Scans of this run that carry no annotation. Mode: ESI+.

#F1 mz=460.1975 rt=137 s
80.9813	2.2
84.0355	2.0
178.1476	2.2
218.0212	2.2
223.0750	3.4
235.0738	3.0
255.1019	19.0
267.1017	4.5
271.0134	3.4
298.1437	100.0
390.4743	2.4
420.6746	2.6
420.7257	2.9
460.1975	15.8

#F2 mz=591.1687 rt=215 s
65.9349	4.5
150.9496	5.2
152.0624	5.7
180.1126	5.0
185.0418	7.4
199.0609	5.1
223.9377	5.1
233.2967	5.4
249.0517	13.3
267.0641	10.0
312.9404	5.5
321.0591	10.7
429.1133	55.0
591.1653	100.0

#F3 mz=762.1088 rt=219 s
53.0540	5.6
59.0717	5.5
131.9720	6.8
151.9820	7.4
163.0388	100.0
220.0682	6.9
251.9723	10.7
259.9761	8.4
275.9728	18.0
277.9876	22.0
292.0033	8.0
302.9950	21.5
304.0043	9.5
328.0026	10.3
333.0279	9.4
343.9987	9.0
346.0096	8.1
362.0000	10.3
364.0171	11.6
377.9832	26.4
379.9992	21.2
390.0031	21.1
408.0146	51.3
409.0230	60.0
410.0306	40.0
426.0241	15.9
427.0348	12.5
469.0409	14.8
495.0586	21.5
526.0428	25.4
555.0790	9.9
704.1643	8.1
746.2245	11.4

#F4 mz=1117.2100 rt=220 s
106.9934	3.5
163.0388	44.4
164.0422	6.2
302.9956	8.1
330.9887	8.6
363.0148	11.2
372.9998	8.3
377.9832	12.3
378.9890	37.8
381.0020	5.6
391.0100	14.8
408.0153	14.7
409.0210	100.0
410.0272	18.2
411.0285	5.9
426.0224	6.6
427.0316	12.4
495.0541	9.9
496.0623	5.2
526.0401	5.8
527.0432	5.1
542.5183	4.3
555.0742	6.2
556.0859	5.2
571.0496	21.0
573.0648	6.1
589.0638	15.2
763.1091	33.1
789.2380	5.3

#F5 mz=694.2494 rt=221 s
58.0660	19.3
163.0387	3.6
397.1077	8.0
399.1208	3.2
408.9831	2.5
414.0492	2.1
414.1113	4.1
425.1009	8.9
429.1335	100.0
443.1090	3.4
457.1269	5.2
460.1166	2.8
473.9640	2.4
475.1387	6.4
499.2400	2.5
502.1848	9.4
588.4183	2.1
649.1888	12.1
670.3650	3.0
676.2343	5.3
694.2496	65.3

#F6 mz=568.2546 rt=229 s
58.0660	100.0
62.0837	2.4
163.0390	13.5
167.0701	3.5
175.0867	3.5
191.0670	3.6
265.0860	13.0
293.1171	3.4
295.0994	3.8
296.1050	4.8
297.1128	33.8
340.1558	5.9
341.1623	10.9
342.1709	19.2
366.1469	4.9
425.1473	4.1
446.2864	3.4
450.8340	3.1
523.7238	3.4
568.2543	83.3

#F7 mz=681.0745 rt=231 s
53.9886	4.1
222.8366	5.4
234.9907	14.2
276.9996	15.7
289.0009	7.8
313.0007	22.9
370.2928	5.9
374.9793	13.5
379.0322	100.0
391.9828	8.5
392.9893	10.1
416.9886	26.0
428.9868	8.6
440.9905	9.2
452.9944	7.9
518.0124	6.3
519.0205	69.3
593.0546	6.4

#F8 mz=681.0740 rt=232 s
69.0427	3.9
102.0107	4.4
113.8660	4.5
234.9898	18.6
277.0002	14.0
288.9995	9.3
313.0001	16.5
326.1545	4.5
374.9812	9.3
379.0324	100.0
391.9818	7.7
392.9866	14.3
416.9891	31.8
440.9935	5.7
443.0047	7.6
452.9902	13.6
473.8807	4.5
518.0095	4.7
519.0220	63.9
601.7444	4.9

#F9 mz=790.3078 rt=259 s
72.8775	2.6
144.1419	3.4
163.0388	14.7
164.0423	3.7
303.0489	12.8
304.0531	12.7
323.1135	12.4
338.1387	100.0
349.2790	3.2
350.1380	31.1
461.4514	3.1
563.2174	6.1
563.2970	3.2
749.9984	3.7
790.3052	97.1

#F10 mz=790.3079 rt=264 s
64.9794	2.7
65.0595	2.9
82.0987	3.0
94.9175	3.3
163.0391	33.2
164.0421	9.1
175.0398	3.1
303.0499	12.6
304.0536	12.2
323.1155	9.7
336.1181	4.2
338.1386	97.0
350.1383	27.0
573.8048	3.4
670.3263	7.2
746.1520	6.0
790.3071	100.0

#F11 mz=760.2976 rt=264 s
82.8768	3.3
102.9149	3.2
207.1654	4.5
294.1117	4.6
295.7367	4.1
314.2553	4.0
323.1159	11.4
336.1255	3.8
338.1387	79.4
350.1381	22.9
385.4040	3.9
670.3356	6.8
671.6669	4.6
758.2440	4.6
760.2970	100.0

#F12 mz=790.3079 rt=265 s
67.0089	1.7
77.9603	2.0
163.0392	11.6
164.0422	3.8
245.1895	1.9
303.0508	4.2
304.0548	2.2
323.1148	8.2
336.1234	3.6
338.1389	77.7
350.1395	34.0
548.1891	2.6
562.2134	2.6
563.2128	3.7
576.2162	3.6
638.6793	2.0
790.3069	100.0

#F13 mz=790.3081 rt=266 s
62.9715	2.2
85.9076	2.5
99.0730	2.6
140.9208	2.5
163.0392	21.2
164.0424	6.6
186.8380	2.7
303.0495	4.5
304.0537	3.7
323.1150	10.9
336.1245	4.8
338.1388	95.3
350.1390	28.2
356.2480	3.2
562.2056	3.9
563.2182	4.2
790.3067	100.0

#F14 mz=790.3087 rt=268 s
56.0877	2.5
113.1044	2.9
163.0387	15.6
200.1304	2.9
303.0503	5.4
303.7001	2.9
323.1154	11.3
336.1246	4.5
338.1390	89.8
338.1805	4.2
350.1389	30.3
385.3233	3.4
425.1879	3.4
790.3069	100.0

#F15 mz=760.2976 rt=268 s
94.9437	3.5
244.0969	19.2
323.1156	9.0
338.1389	62.4
350.1394	29.2
563.2207	3.9
747.7544	6.0
760.2969	100.0

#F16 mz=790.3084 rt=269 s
163.0390	3.2
322.1088	2.1
323.1153	10.7
336.1224	2.7
338.1388	100.0
350.1384	27.1
563.2145	4.2
576.2262	2.2
790.3071	89.1

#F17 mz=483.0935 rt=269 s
121.1016	1.5
135.0443	6.4
139.0391	13.8
153.1272	2.6
154.1314	2.8
163.0392	4.2
166.0501	1.8
181.0497	5.5
301.0342	4.8
302.0422	28.5
303.0500	71.1
303.1322	2.1
321.1447	5.3
370.1579	1.4
437.0849	3.1
451.1390	3.2
465.3015	1.8
483.0926	100.0

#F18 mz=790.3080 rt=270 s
85.0290	2.1
163.0391	5.7
303.0500	2.8
304.0521	2.8
322.1089	3.1
323.1159	10.2
336.1254	3.4
338.1386	98.3
346.6745	2.1
350.1388	25.4
431.0867	2.1
512.9751	2.2
563.2137	4.3
706.4534	2.5
790.3069	100.0

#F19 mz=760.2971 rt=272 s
85.0290	2.0
303.0498	2.9
322.1100	2.2
323.1151	10.5
336.1236	2.0
338.1387	93.5
350.1385	21.5
563.2169	2.1
760.2961	100.0

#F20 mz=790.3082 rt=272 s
114.8523	2.1
120.1420	2.0
131.1430	2.2
163.0390	4.2
171.8107	2.0
271.9564	2.0
303.0498	3.5
323.1145	9.9
336.1244	5.2
338.1386	69.0
350.1382	34.0
498.2625	2.4
562.2062	3.8
563.2205	2.7
670.3444	3.0
746.3711	3.3
790.3076	100.0

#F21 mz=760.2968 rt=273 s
58.0659	5.1
323.1154	11.5
338.1388	79.7
350.1386	27.5
353.7091	5.7
362.1506	4.6
535.8722	4.8
760.2977	100.0

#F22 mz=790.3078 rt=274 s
163.0390	21.3
164.0423	6.9
181.0501	1.3
303.0498	5.9
304.0531	3.7
307.0813	1.3
308.0858	1.5
323.1147	1.3
325.0921	1.9
326.0952	1.2
338.1386	13.4
350.1384	3.5
562.2094	0.6
563.2132	1.3
790.3069	100.0

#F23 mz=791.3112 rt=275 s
102.8546	2.2
145.0275	3.1
163.0391	100.0
164.0424	39.8
165.0445	14.6
181.0498	4.1
182.0528	3.3
193.0853	3.2
232.9017	2.5
303.0495	22.8
304.0525	10.2
305.0557	6.9
307.0813	8.3
308.0841	2.8
309.0857	4.0
319.8016	2.8
323.1122	5.7
325.0932	3.3
326.0934	2.5
338.1385	41.7
339.1426	34.8
350.1370	10.2
351.1418	7.3
457.8599	2.8
491.8851	2.3
791.3093	73.7

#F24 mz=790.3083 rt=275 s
163.0391	61.4
164.0424	18.8
181.0496	3.3
303.0500	16.4
304.0534	10.7
307.0815	4.4
308.0850	3.8
325.0920	6.2
326.0952	4.3
338.1386	13.1
350.1395	3.3
790.3071	100.0

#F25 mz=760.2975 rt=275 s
243.0906	2.8
323.1160	8.5
338.1390	89.9
338.1806	4.7
350.1388	23.1
544.6149	3.4
546.5489	3.0
563.2188	4.2
698.3976	3.7
760.2967	100.0

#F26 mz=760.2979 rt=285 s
82.9268	5.4
89.8937	3.9
128.0961	4.2
153.0554	4.7
248.7268	4.1
253.0835	4.5
323.1162	10.3
338.1386	100.0
339.1242	8.6
340.1249	5.5
350.1395	26.5
632.2218	4.9
746.3740	5.9
760.2964	88.4

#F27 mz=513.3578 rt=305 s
95.0860	31.9
105.0704	29.2
107.0858	26.8
121.1013	22.0
127.0394	18.6
133.1014	35.9
135.1171	20.2
147.1172	27.6
149.1327	29.1
159.1171	28.4
161.0964	56.2
161.1325	25.3
163.1118	19.3
173.1329	28.6
175.1485	19.1
179.1070	21.0
185.1322	25.9
187.1475	30.1
189.0910	24.3
189.1642	32.4
199.1483	26.4
201.1633	26.4
211.1482	24.0
215.1435	52.0
229.1586	28.5
283.0992	46.3
351.1442	18.8
417.3161	37.7
423.3254	23.2
425.1265	23.4
435.3261	100.0
453.3365	68.0
469.1973	23.2
477.3348	20.7
495.3481	72.2
513.3525	57.3

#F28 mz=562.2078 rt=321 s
205.7799	1.0
324.1235	12.6
352.1181	41.9
467.2133	1.1
485.1928	1.5
546.1686	1.2
547.1857	2.7
562.2076	100.0

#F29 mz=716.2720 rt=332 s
82.9264	2.2
89.8627	2.0
251.0286	2.5
320.1287	4.2
443.1739	3.8
458.1611	7.8
471.1705	2.7
472.4986	2.2
474.1555	8.1
488.1721	13.5
489.1807	12.5
502.1865	3.2
670.2830	3.5
672.8679	2.5
716.2700	100.0

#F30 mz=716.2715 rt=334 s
64.0866	2.2
120.0536	2.4
163.0729	2.4
320.1286	4.0
432.2850	2.7
443.1749	4.1
458.1597	5.9
474.1541	4.1
488.1708	10.7
489.1772	12.1
490.1909	3.8
502.1854	4.1
716.2704	100.0

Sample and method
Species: Jeffersonia diphylla
Instrument: Orbitrap Fusion
Study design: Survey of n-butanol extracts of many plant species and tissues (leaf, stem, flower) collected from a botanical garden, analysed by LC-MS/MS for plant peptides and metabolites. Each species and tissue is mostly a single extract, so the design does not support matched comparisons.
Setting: botanical garden, adult live plants
Material: leaf
Study: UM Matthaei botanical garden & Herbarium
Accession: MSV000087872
